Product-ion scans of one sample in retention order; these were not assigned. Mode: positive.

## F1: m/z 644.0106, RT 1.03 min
204.979:11 251.077:13 310.981:9
347.976:8 468.728:8 474.003:11
501.997:9 518.016:11 564.141:12
582.021:16 589.983:8 602.016:14
602.052:23 644.004:100

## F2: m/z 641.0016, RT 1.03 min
348.935:19 370.970:12 437.779:10
520.004:16 531.912:10 539.991:12
540.022:15 543.010:10 581.974:10
582.025:10 602.029:100 602.118:9
630.999:10 640.998:15

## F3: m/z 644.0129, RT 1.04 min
214.984:16 290.997:22 517.996:55
540.016:24 541.035:18 582.031:19
599.903:20 602.020:100 602.096:19
602.141:19 602.998:24 620.109:18
638.956:22 639.956:47

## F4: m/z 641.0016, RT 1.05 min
337.106:13 347.862:10 455.979:6
509.723:9 518.018:10 519.988:9
537.998:16 542.019:7 581.995:9
582.039:10 583.019:8 587.825:8
602.019:100 603.027:10

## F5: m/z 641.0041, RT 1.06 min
166.028:15 302.045:11 320.011:16
350.924:10 478.994:8 511.789:14
517.906:14 518.004:11 542.036:12
596.498:10 602.039:100 602.117:9
602.995:11 619.970:9

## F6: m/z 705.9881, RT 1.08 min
112.986:24 227.866:28 331.952:16
487.810:14 550.059:14 561.961:14
582.040:16 601.945:15 601.995:42
622.012:21 644.005:100 645.005:21
646.021:21 685.974:38

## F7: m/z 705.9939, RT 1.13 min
476.973:11 482.751:9 510.780:10
582.001:12 591.763:9 602.017:30
602.109:9 603.049:8 622.010:9
623.089:8 644.010:100 645.008:11
646.009:11 685.974:33

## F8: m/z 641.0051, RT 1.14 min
273.109:16 286.811:18 348.999:28
351.969:12 352.939:12 425.976:12
455.078:14 515.116:22 517.971:12
539.968:24 562.050:11 582.032:11
602.024:100 619.954:12

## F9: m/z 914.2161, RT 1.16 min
230.897:8 234.835:11 293.166:100
294.137:15 321.854:7 598.729:6
622.012:7 628.864:6 644.052:9
682.605:7 713.925:9 713.963:8
718.014:10 846.602:8

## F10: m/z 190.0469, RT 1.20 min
105.078:10 115.992:7 116.048:21
140.978:7 144.044:98 145.049:9
162.055:100 163.061:9 172.905:4
178.979:9

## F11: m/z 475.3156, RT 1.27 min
235.062:12 249.164:100 249.224:5
250.150:12 252.819:5 273.990:10
318.952:8 346.230:8 356.791:4
417.000:4

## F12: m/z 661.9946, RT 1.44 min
318.907:8 331.965:13 351.964:11
395.196:10 422.784:6 464.946:6
471.213:12 475.970:8 478.001:8
540.038:25 597.692:8 602.044:13
622.038:100 622.118:9

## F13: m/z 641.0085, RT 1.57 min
260.022:13 290.971:11 373.973:9
478.002:8 518.018:10 539.974:9
602.017:100 602.171:8 602.221:9
603.020:9 603.077:14 631.483:9
637.955:12 638.007:9

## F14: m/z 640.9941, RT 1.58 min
296.952:14 309.962:12 319.004:12
428.761:11 539.948:17 539.998:15
540.959:18 557.975:12 581.954:14
582.003:20 602.009:100 602.095:15
602.963:14 603.017:16

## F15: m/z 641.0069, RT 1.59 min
279.841:18 297.995:16 365.175:18
457.006:12 505.284:21 505.741:21
519.000:12 539.103:18 582.023:46
601.901:15 601.953:27 602.023:100
603.034:23 637.942:22

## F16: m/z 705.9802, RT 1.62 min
167.073:26 208.966:13 517.914:12
539.992:11 602.013:66 603.026:11
622.024:18 643.983:33 644.030:41
645.024:14 660.839:12 665.977:13
687.031:17 705.986:100

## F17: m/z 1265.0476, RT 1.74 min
310.802:13 426.807:7 608.080:8
611.528:11 643.996:76 644.036:100
644.949:6 645.025:14 645.097:7
646.003:8 734.141:10 1017.472:6
1076.958:9 1131.543:10

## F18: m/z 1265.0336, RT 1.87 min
132.979:9 358.920:13 360.807:11
605.677:11 610.249:10 643.886:12
643.999:100 644.060:26 644.739:10
645.007:18 645.102:9 646.071:10
842.795:15 1057.510:9

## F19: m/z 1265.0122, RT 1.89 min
446.713:8 495.820:9 577.854:9
641.087:9 644.022:100 644.494:10
644.957:13 645.035:10 646.005:14
648.863:10 807.116:10 865.655:11
1037.393:15 1134.527:11

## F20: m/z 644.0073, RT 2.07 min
144.009:38 433.142:22 460.914:29
505.772:21 518.012:23 520.015:32
545.734:21 582.025:22 582.609:29
583.026:30 602.012:100 602.315:34
619.980:22 637.978:31

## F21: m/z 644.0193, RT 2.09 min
108.964:15 268.999:14 350.870:14
436.052:19 519.988:13 538.010:23
540.028:14 542.007:16 572.237:15
582.826:17 602.012:100 603.020:16
639.969:25 644.018:90

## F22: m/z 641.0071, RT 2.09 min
210.913:8 320.006:14 415.973:13
461.196:9 497.248:8 506.868:13
538.053:13 558.066:13 581.988:9
602.044:100 603.056:15 619.991:12
623.123:9 623.952:47

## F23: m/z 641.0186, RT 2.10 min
268.822:6 320.980:10 323.920:7
351.959:5 432.091:7 456.010:7
472.715:6 478.993:7 582.036:7
582.361:6 583.642:6 602.024:100
602.115:11 603.016:20

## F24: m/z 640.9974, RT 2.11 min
288.112:9 290.922:12 309.046:11
310.996:10 345.960:12 466.189:9
518.009:8 522.006:10 529.227:8
540.034:10 566.819:11 581.997:11
602.017:100 603.032:15

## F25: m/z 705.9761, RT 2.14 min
344.775:17 350.941:17 356.998:10
538.828:10 569.993:10 581.991:19
601.960:25 602.034:57 603.036:14
622.022:13 644.028:100 645.035:9
685.989:11 688.035:10

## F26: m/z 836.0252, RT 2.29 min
144.002:7 215.036:100 216.028:22
217.028:15 387.962:12 422.488:6
481.789:8 554.936:6 556.801:6
573.874:7 592.681:9 622.042:7
623.065:6 705.966:6

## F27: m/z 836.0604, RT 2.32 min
215.025:100 216.034:12 217.032:10
217.085:6 224.046:7 386.761:5
419.986:6 540.856:5 674.866:4
684.704:4 685.973:5 705.965:6
726.697:6 772.889:6

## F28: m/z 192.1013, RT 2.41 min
106.071:3 107.073:8 108.083:13
117.099:3 122.065:4 132.088:7
134.062:17 148.069:4 149.089:26
150.093:46 164.070:4 174.100:4
181.098:3 192.105:100

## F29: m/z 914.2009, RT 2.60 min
254.075:6 291.165:5 293.102:5
293.171:100 294.178:20 644.005:25
654.939:4

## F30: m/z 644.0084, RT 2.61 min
270.971:15 272.813:15 393.976:21
452.096:12 496.014:16 561.991:18
582.030:26 602.030:72 604.084:14
619.982:19 637.971:15 640.000:14
641.522:14 644.016:100

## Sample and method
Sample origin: Trachymyrmex septentrionalis fungus garden (with Leucoagaricus fungus)
Acquired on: maXis
Health: healthy
Extract: dichloromethane-methanol 2:1
Setting: Georgia (colony collection site)
Method: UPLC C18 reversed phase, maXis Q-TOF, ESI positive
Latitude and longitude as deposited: 33.08 N, 81.77 W
Material: fungus garden
Study: Fungus-growing T. septentrionalis Gardens Extracts LC-MS/MS
